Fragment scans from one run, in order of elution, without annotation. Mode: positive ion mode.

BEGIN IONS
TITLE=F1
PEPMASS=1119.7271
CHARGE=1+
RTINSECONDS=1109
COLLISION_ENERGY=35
602.6543 98
855.3271 100
939.4692 46
1076.3806 83
1087.0940 71
1092.8547 22
END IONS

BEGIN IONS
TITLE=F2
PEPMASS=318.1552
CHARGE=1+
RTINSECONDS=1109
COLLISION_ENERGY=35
112.1355 4
114.1246 1
130.1039 2
144.0902 31
157.1331 21
175.1788 100
201.2192 3
239.2882 2
240.2045 4
258.0516 34
259.0613 3
283.2224 4
300.1343 99
301.1499 75
END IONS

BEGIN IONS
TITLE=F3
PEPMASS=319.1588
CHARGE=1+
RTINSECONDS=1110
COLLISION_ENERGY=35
114.0969 1
139.1170 2
140.1751 2
144.0981 25
145.1114 12
157.2028 21
158.1240 56
159.1387 18
175.1510 92
176.1664 28
201.1913 5
202.2248 2
239.2268 2
240.1465 3
241.1911 3
258.1608 13
259.1782 17
260.2150 1
284.1606 4
300.1190 50
301.1724 100
302.2632 55
END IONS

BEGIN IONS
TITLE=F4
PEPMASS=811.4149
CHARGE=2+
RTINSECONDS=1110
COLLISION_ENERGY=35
666.1545 14
666.9180 3
679.8110 23
680.5180 36
722.6810 12
728.0222 4
736.6404 100
737.4620 22
787.7915 8
788.5462 17
793.2139 7
793.9891 4
801.7706 4
994.4612 3
995.3982 3
1065.4543 6
1066.4873 5
1164.5854 15
1165.6111 13
1166.6257 4
1221.5736 4
1222.5566 5
END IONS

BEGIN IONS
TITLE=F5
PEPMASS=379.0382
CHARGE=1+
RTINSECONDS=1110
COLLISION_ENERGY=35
310.0521 40
310.9711 100
END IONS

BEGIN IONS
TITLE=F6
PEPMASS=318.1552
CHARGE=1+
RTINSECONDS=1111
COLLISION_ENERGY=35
112.1121 5
139.1547 2
144.1184 34
145.1876 1
157.1642 24
158.2084 55
175.1402 100
201.1674 4
240.2521 5
258.1434 33
259.2111 2
283.1578 3
284.1970 1
300.1676 95
301.1174 89
END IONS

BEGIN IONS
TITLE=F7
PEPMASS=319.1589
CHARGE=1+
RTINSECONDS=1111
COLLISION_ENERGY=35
112.1184 3
116.1019 2
144.0943 24
145.1647 9
157.2072 20
158.1598 54
159.1710 13
175.1437 85
176.1008 24
201.1646 3
202.2473 1
239.1819 3
240.1401 4
241.2259 2
258.1046 18
259.1619 15
260.2042 2
283.1521 3
284.0813 2
300.1751 58
301.1751 100
302.1877 41
END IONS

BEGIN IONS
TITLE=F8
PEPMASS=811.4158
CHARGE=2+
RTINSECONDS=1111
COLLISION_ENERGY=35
308.2719 2
666.1318 10
666.8666 4
680.1386 46
681.0687 7
722.6479 11
727.7253 3
728.4918 2
736.6516 100
737.5132 14
788.2163 17
788.9771 3
793.5092 8
801.7581 5
994.4282 3
1065.4633 6
1066.4423 4
1164.5939 13
1165.6554 13
1166.5342 3
1221.5737 6
1222.6030 4
END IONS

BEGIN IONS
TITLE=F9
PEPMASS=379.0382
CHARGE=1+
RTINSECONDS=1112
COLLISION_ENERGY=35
309.9968 33
311.0433 100
END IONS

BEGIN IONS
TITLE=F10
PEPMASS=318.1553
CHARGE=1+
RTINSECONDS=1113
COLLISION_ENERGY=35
116.1574 3
139.1657 3
144.0670 27
157.1377 20
158.2018 57
175.1299 96
201.1990 5
239.1551 2
240.1198 4
258.1761 24
259.1898 5
283.2060 3
284.1535 1
300.1566 100
301.1524 80
END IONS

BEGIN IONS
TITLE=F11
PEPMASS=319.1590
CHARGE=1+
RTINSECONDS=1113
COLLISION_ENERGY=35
114.1186 1
116.1300 2
144.1099 29
145.1282 5
157.1699 21
158.1472 61
159.1816 6
175.2032 100
201.1352 6
239.2661 3
240.2114 4
241.2859 1
258.1165 25
259.1488 10
283.3317 2
284.2253 2
300.1678 83
301.1598 93
302.1447 20
END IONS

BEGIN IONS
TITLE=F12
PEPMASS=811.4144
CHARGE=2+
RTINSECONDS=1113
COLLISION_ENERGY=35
665.7788 3
666.4589 11
680.2190 53
680.9699 15
722.3543 3
723.0458 13
736.7070 100
737.4496 23
788.2883 20
788.9347 7
793.5955 10
994.4377 3
995.4434 5
1065.5103 6
1066.5066 8
1067.4998 3
1164.5590 14
1165.6272 16
1166.5945 4
1221.6575 3
1222.5453 6
1223.6165 3
END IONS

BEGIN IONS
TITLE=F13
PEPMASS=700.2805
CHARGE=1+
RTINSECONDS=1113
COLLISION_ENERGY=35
202.0809 2
205.0861 11
234.9134 100
239.2598 3
259.2101 2
271.1577 12
293.3401 5
308.1674 2
311.0727 3
323.1326 12
341.1225 62
358.0042 9
358.9357 9
490.3945 4
519.7453 9
520.3936 6
526.6179 3
537.2720 3
543.3899 2
632.2213 3
681.5369 3
682.5314 6
END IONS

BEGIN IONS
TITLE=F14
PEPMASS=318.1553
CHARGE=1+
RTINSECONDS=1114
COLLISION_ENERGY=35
113.1113 1
114.1002 2
130.1529 1
139.1508 3
141.1116 1
144.0790 29
157.1582 20
158.1329 57
175.1749 97
201.2171 4
239.1957 2
240.2850 3
258.1287 23
259.2024 3
272.1421 1
283.0839 3
300.1032 100
301.1501 77
END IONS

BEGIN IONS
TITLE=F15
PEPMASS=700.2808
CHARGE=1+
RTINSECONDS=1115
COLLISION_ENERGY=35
204.7801 2
220.1274 2
235.0215 100
239.3000 2
263.1718 4
271.1223 9
291.3386 7
323.2875 9
341.1319 66
357.3941 2
358.3622 7
359.0471 2
490.3011 8
513.5566 2
519.6240 4
520.6121 7
636.1495 4
646.8571 4
654.8864 2
663.3589 4
667.9729 4
682.3283 4
END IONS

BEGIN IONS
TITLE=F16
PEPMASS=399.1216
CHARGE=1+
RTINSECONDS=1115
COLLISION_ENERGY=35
160.1044 28
237.0920 100
279.1132 4
345.2433 2
381.1941 2
382.0921 1
END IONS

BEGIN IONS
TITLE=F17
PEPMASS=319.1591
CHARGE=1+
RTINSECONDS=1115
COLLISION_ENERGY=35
115.1427 1
130.1540 1
144.0912 27
145.1351 6
157.1613 22
158.1545 56
175.1667 96
201.1392 7
239.1620 2
240.1307 5
241.1910 1
257.2590 1
258.1411 20
259.1541 10
283.1551 3
284.1498 2
300.1216 74
301.1163 100
302.1529 25
END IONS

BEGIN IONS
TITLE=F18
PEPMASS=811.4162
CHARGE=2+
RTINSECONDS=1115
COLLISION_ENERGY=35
308.2815 4
665.7698 3
666.4896 12
679.7816 17
680.4866 43
681.4568 3
722.7818 15
728.0513 6
736.7988 100
737.5395 25
788.2964 17
789.2729 6
793.7069 11
994.3881 3
995.4787 4
1065.5095 5
1066.5046 8
1164.5967 11
1165.5874 17
1166.6115 4
1221.5601 4
1222.6050 8
END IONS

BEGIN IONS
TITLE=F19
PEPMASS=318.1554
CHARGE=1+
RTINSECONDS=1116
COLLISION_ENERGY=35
112.0754 3
144.0562 30
157.1448 24
158.1024 69
175.1202 99
201.2189 7
240.2599 5
258.1261 28
259.2527 3
272.2233 1
274.0876 1
283.1236 2
284.2735 3
300.1528 100
301.1516 80
END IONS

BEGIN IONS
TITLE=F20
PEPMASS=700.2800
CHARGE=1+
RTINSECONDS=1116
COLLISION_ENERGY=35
205.0445 13
231.2574 3
235.0423 100
271.0682 10
289.1241 3
291.0911 9
308.9169 5
323.2553 13
341.2155 88
358.4421 10
359.1494 6
490.2145 4
516.5027 7
520.2588 4
540.3186 11
550.4706 4
579.0120 4
626.7589 7
647.0327 6
674.4548 6
682.5272 14
683.3679 3
END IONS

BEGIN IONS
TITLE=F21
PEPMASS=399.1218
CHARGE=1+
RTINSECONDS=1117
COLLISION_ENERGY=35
160.1694 24
237.0223 100
279.1667 4
381.1123 2
382.1242 2
END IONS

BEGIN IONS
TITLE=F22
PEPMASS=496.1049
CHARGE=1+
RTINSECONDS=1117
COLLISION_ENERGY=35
211.1927 12
283.2142 6
298.0069 10
334.3103 12
351.1574 33
367.4444 6
370.1792 10
374.9635 59
399.0049 75
403.1100 14
417.3490 25
418.3013 13
435.2655 15
450.4413 9
458.1468 7
460.3893 17
463.8382 7
466.7091 7
467.9179 6
477.2768 10
478.2003 30
479.1474 100
END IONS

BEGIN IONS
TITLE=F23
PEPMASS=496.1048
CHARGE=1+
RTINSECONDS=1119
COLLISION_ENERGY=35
237.1716 6
283.0162 11
292.1039 7
295.3061 12
310.3595 22
312.6934 5
337.9755 6
374.9981 31
375.7879 11
391.2179 15
398.9067 77
406.1137 4
411.2658 8
412.4483 12
460.1665 7
464.3703 10
465.0947 22
466.7919 31
471.8286 34
478.0957 100
479.2020 99
486.4565 12
END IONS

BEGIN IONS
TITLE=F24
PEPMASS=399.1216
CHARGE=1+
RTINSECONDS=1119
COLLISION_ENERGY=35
160.1252 27
237.0607 100
279.0970 3
381.2173 2
382.1276 2
END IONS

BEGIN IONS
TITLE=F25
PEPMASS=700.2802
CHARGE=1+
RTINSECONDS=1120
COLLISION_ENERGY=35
204.9887 12
235.2342 39
270.1641 8
271.0322 6
323.1608 20
341.2859 100
368.2615 6
441.1611 8
470.9869 7
484.9916 10
490.2829 5
501.1832 18
533.0605 5
538.5427 5
544.9479 7
554.1475 5
568.5366 8
585.5382 6
597.3665 14
640.0466 14
682.0463 23
683.2999 14
END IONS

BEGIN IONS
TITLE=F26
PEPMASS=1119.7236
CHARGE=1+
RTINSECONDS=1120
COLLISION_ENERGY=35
934.7931 100
1101.4601 95
END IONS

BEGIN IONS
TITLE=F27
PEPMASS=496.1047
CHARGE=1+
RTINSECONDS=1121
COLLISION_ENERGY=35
271.2820 4
310.0866 21
315.0266 6
317.0514 5
324.9873 6
330.0190 1
347.9500 5
355.3523 2
367.9394 7
370.2513 3
375.1306 24
399.0107 19
442.4745 4
477.9361 19
478.9133 100
479.5277 5
END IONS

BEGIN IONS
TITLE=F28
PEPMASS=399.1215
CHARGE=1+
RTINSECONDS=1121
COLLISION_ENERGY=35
160.0748 27
237.0234 100
279.1229 3
381.9969 2
END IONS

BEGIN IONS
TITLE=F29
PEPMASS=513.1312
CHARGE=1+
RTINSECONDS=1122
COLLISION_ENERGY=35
216.8108 51
281.9143 30
300.1355 56
349.4274 11
377.3120 20
393.3244 46
441.1592 18
467.0477 28
472.9099 87
485.0331 7
494.8061 100
497.0384 32
END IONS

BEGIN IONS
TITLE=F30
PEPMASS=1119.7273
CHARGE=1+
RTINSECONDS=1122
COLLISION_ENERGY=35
988.6007 100
END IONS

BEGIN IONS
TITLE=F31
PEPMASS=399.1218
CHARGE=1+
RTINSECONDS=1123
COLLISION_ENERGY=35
160.1010 26
237.0708 100
279.1597 3
381.1610 1
382.0314 2
END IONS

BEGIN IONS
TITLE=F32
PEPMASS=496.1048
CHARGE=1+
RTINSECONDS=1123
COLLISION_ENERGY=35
159.1143 9
268.2944 11
282.1205 5
333.6686 7
358.7705 18
365.4194 5
375.1605 5
390.7284 7
398.9120 55
415.1370 8
429.5102 23
437.1667 7
448.3463 7
455.2886 22
460.1685 21
467.1289 4
468.2277 14
474.1689 10
475.9499 16
478.3576 100
479.3548 54
480.3268 12
END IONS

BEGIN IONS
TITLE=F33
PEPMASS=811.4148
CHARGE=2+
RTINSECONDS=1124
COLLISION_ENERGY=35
666.1678 15
666.9467 5
680.1596 53
680.8691 11
722.7828 15
723.4993 4
727.9860 10
736.6698 100
737.4372 31
788.1619 19
788.9195 5
793.1672 5
793.7935 4
801.7269 4
994.3245 4
995.4304 4
1065.5278 6
1066.4917 9
1164.5631 14
1165.6224 16
1221.5464 5
1222.5404 7
END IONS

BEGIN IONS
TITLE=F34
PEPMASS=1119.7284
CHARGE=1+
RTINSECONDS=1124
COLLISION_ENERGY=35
762.3932 100
904.1326 58
1008.4183 49
1076.6516 37
END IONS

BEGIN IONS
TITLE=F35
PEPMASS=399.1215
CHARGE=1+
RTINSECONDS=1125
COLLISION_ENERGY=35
160.0774 28
237.0395 100
279.1304 4
345.0362 1
381.0844 2
381.9677 2
END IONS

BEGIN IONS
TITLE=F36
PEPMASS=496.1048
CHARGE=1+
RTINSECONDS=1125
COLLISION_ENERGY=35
267.2283 4
268.0390 4
283.3549 3
303.2113 4
325.2201 7
331.1207 2
334.0739 18
352.3513 4
375.0880 35
381.2313 20
383.1628 4
399.0937 10
441.2724 15
448.0819 11
450.1391 7
453.3104 14
461.3937 3
462.2420 5
466.9128 14
478.2226 49
479.1543 100
END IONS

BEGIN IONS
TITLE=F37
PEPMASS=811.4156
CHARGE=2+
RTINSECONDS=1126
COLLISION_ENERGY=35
666.0883 8
680.1369 48
681.0714 9
722.7278 13
723.5551 4
728.2438 4
736.6758 100
737.5629 19
787.8149 10
788.6541 20
793.2902 9
794.0473 6
801.7312 6
994.3671 4
1065.5363 6
1066.5222 5
1164.4968 13
1165.5422 16
1166.5854 4
1221.5582 5
1222.5559 5
1223.6515 4
END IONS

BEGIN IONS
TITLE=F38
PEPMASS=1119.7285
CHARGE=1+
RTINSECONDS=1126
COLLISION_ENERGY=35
736.4067 100
877.5867 72
911.0345 82
1058.8745 79
1101.8845 48
END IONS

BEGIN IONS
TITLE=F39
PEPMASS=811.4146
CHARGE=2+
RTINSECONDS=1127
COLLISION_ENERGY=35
308.1785 3
666.1188 11
666.9850 4
680.0854 44
680.9932 11
722.6076 12
727.7451 4
728.4827 3
736.5997 100
737.4791 20
788.1160 17
788.9892 5
793.1958 7
801.8959 5
994.5117 3
1065.5835 8
1066.5422 6
1164.5294 14
1165.5535 12
1166.5081 3
1221.6096 6
1222.5946 6
END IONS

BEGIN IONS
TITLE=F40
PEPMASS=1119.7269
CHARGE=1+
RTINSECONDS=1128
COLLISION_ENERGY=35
682.3898 53
887.9961 100
907.0054 77
969.2061 40
1054.8234 27
1102.0325 22
END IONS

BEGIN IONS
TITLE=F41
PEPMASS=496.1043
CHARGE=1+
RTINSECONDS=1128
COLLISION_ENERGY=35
250.8801 13
263.3259 9
274.8707 5
283.2972 17
310.2395 5
321.2177 13
334.1198 13
337.1862 12
339.1274 8
374.1404 10
375.0169 21
433.4246 6
441.3570 11
446.9213 17
450.4043 21
459.0263 12
467.3766 13
476.3391 7
477.1427 10
478.1719 74
479.1564 100
486.7779 21
END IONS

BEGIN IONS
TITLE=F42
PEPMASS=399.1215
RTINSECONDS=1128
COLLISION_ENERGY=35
160.0887 29
231.1432 1
232.2443 1
235.2990 1
237.1490 100
247.2436 2
249.1806 1
279.0519 9
297.3485 2
324.7352 1
339.1526 1
345.1223 3
363.1879 3
366.2130 1
381.0559 4
382.0719 3
END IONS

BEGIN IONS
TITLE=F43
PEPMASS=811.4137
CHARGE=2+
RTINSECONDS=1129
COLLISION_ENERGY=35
308.2812 3
666.0854 10
666.8724 4
679.8334 30
680.4870 30
722.3347 6
723.0835 7
727.7355 5
736.5677 100
737.4486 18
788.1147 18
788.9445 5
793.2288 6
794.0110 4
801.7417 6
994.4597 3
1065.5669 7
1066.5496 4
1164.5325 18
1165.5797 12
1221.6151 5
1222.5188 4
END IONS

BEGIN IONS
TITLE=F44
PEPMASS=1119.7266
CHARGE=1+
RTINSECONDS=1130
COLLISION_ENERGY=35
868.0889 100
918.9027 93
1057.2391 99
1072.5103 21
END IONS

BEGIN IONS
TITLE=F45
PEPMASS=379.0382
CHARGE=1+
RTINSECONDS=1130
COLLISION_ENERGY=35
310.0441 38
310.9803 100
END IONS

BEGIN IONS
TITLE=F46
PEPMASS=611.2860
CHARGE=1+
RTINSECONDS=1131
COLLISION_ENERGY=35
195.1163 14
196.1541 6
236.2346 5
237.2217 3
365.2778 6
366.2749 12
367.3111 3
368.2628 6
369.2429 10
397.2714 45
398.2652 100
399.2961 14
435.1690 3
436.2321 7
437.2612 13
448.2495 42
449.2654 97
450.2572 15
578.2790 31
579.2551 8
592.2318 3
593.2377 5
END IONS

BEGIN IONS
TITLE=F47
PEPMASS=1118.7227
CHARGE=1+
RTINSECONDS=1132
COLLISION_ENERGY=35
938.1749 88
1036.2104 100
END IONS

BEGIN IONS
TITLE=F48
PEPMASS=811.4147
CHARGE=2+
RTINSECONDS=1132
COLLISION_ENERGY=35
666.2308 17
666.9371 5
680.1991 65
680.9406 13
722.7586 14
723.5643 7
728.0002 5
736.3668 41
737.0314 100
737.9155 6
788.2803 19
789.0117 10
793.6483 9
994.4531 5
995.5117 4
1065.4761 8
1066.5015 8
1164.5542 14
1165.5466 21
1166.5664 5
1222.6138 9
1223.6042 5
END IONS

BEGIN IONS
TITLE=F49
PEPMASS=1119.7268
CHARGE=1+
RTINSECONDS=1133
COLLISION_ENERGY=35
571.3383 29
672.9617 8
751.5795 31
845.3300 71
1009.7673 16
1087.7288 100
1103.9584 10
END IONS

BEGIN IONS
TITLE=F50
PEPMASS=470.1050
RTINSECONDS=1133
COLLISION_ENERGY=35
162.0731 25
323.9454 100
END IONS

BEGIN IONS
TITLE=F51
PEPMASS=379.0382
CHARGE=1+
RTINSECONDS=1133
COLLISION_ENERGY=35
310.0533 38
310.9442 100
361.1971 1
END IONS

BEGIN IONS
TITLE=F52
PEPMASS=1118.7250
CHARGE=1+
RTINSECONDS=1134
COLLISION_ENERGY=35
609.4296 55
666.2513 35
668.3152 50
681.0456 28
750.2748 100
794.3441 17
956.3242 27
1088.2163 18
1089.4077 16
END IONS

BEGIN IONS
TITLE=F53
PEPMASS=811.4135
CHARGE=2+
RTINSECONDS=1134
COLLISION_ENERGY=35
665.7106 6
666.4031 7
680.1074 51
680.9034 10
722.6713 11
727.6418 4
736.6481 100
737.4680 26
788.1920 18
788.9857 3
793.1960 5
793.9188 5
801.6881 5
994.4280 3
995.5029 3
1065.4688 7
1066.5105 6
1164.5660 16
1165.5856 13
1166.5906 4
1221.6165 6
1222.5695 4
END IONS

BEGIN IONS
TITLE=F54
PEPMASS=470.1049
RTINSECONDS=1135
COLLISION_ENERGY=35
162.0973 23
323.9687 100
END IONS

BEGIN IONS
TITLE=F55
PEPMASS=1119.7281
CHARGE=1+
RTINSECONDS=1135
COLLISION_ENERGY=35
343.0910 32
586.5143 65
609.4883 37
737.7205 53
769.7455 21
952.9314 100
1005.1134 38
1069.7769 39
1087.8027 66
1091.5471 37
END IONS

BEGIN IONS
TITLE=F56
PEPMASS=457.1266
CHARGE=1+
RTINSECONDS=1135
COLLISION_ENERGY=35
277.2094 6
295.1144 100
307.2687 2
319.1104 3
333.0187 1
337.1178 11
342.9756 1
361.1359 23
372.9968 5
385.1426 4
391.0811 1
393.6618 2
403.0921 17
412.2852 2
420.2591 2
421.0726 6
439.0013 65
440.1616 2
448.1551 2
END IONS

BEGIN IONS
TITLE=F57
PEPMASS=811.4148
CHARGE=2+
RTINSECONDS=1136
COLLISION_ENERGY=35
665.8120 7
666.5184 9
680.1364 70
681.0314 10
722.6353 16
723.4450 5
728.0120 8
736.3317 62
737.0327 100
787.6987 7
788.3301 19
789.0782 6
793.2349 11
793.9952 8
801.8239 7
1065.4932 10
1066.4978 6
1164.5405 20
1165.5354 18
1166.5636 6
1221.5563 8
1222.5745 9
END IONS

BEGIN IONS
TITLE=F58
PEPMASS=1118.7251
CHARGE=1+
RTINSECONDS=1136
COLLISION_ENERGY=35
613.7806 41
895.1375 100
920.2030 45
999.6985 30
1087.4263 20
END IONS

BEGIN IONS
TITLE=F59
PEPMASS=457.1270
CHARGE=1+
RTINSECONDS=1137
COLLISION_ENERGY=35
277.0675 8
294.9988 100
295.7512 2
300.0508 2
307.1462 2
319.0875 4
336.8251 13
361.1385 19
373.0400 6
385.1724 5
403.0926 23
411.2062 3
414.3175 1
421.0703 8
422.1046 1
438.4944 10
439.1694 62
END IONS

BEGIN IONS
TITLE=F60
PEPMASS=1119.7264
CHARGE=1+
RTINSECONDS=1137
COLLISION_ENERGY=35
732.7671 8
1007.3955 20
1088.8777 23
1091.5875 33
1097.4592 49
1101.1177 7
1101.8313 100
END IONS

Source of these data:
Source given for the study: Brassica oleracea var. capitata
Instrument: LTQ-FT (Thermo Fisher Scientific)
Sample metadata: organism: Brassica oleracea var. capitata; tissue: leaf; cultivar: Hatukoi
Dataset: Comparison of leaf metabolites among cabbage varieties
Repository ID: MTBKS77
